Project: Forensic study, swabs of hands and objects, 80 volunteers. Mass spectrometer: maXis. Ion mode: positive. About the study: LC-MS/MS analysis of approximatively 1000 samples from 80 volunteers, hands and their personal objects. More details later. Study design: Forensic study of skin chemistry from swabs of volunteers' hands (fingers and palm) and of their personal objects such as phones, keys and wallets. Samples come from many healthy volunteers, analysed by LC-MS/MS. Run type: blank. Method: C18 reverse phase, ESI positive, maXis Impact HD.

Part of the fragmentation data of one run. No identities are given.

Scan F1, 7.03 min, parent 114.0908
109.387 <39>  111.510 <37>  114.090 <100>

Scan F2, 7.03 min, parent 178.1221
100.957 <37>  119.045 <100>  137.085 <41>  143.958 <28>  149.047 <43>  149.983 <44>
159.010 <38>  178.122 <100>

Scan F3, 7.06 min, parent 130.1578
88.000 <46>  100.023 <33>  111.022 <38>  119.028 <49>  121.065 <48>  126.968 <27>
130.156 <100>

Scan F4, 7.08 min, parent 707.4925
111.120 <19>  216.918 <18>  339.232 <21>  353.220 <19>  416.261 <15>  438.870 <15>
469.918 <20>  507.149 <16>  509.610 <17>  526.873 <15>  550.345 <19>  608.034 <15>
705.604 <17>  707.485 <100>

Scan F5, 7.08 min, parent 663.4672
209.991 <19>  236.901 <13>  297.061 <13>  313.133 <16>  335.213 <12>  336.298 <13>
363.850 <15>  549.772 <13>  578.787 <16>  613.487 <13>  617.205 <13>  621.033 <12>
645.646 <30>  663.464 <100>

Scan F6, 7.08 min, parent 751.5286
159.121 <95>  206.889 <74>  226.950 <100>  233.037 <74>  257.959 <89>  270.993 <95>
338.127 <80>  373.299 <72>  411.138 <79>  419.833 <80>  473.225 <85>  482.869 <79>
710.021 <95>  712.948 <77>

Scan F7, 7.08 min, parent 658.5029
89.061 <60>  96.073 <43>  117.093 <42>  133.087 <100>  268.903 <50>  271.265 <45>
296.903 <50>  312.254 <52>  369.908 <53>  390.013 <43>  469.905 <44>  483.114 <47>
555.169 <45>  642.498 <44>

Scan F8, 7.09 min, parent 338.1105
125.031 <85>  157.031 <71>  174.955 <60>  234.925 <67>  266.980 <73>  279.130 <51>
297.088 <58>  302.956 <69>  318.218 <70>  319.212 <70>  319.287 <58>  329.202 <58>
336.335 <60>  338.110 <100>

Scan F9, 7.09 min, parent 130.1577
82.038 <58>  111.019 <100>  116.977 <55>  124.960 <61>

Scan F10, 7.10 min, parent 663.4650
89.057 <32>  107.086 <29>  117.090 <21>  211.070 <22>  212.951 <30>  284.868 <30>
365.135 <25>  372.972 <27>  431.245 <21>  433.088 <26>  517.714 <21>  610.422 <20>
614.309 <25>  663.464 <100>

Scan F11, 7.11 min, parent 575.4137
95.008 <19>  142.101 <19>  168.028 <14>  183.094 <15>  228.880 <13>  266.028 <18>
297.240 <16>  301.970 <13>  313.209 <14>  507.162 <15>  510.857 <18>  537.539 <17>
554.784 <17>  575.414 <100>

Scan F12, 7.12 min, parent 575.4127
194.108 <11>  286.174 <8>  314.178 <9>  324.297 <9>  407.051 <9>  472.135 <9>
474.285 <9>  507.117 <9>  509.726 <10>  531.515 <10>  553.025 <10>  560.017 <8>
572.444 <19>  575.411 <100>
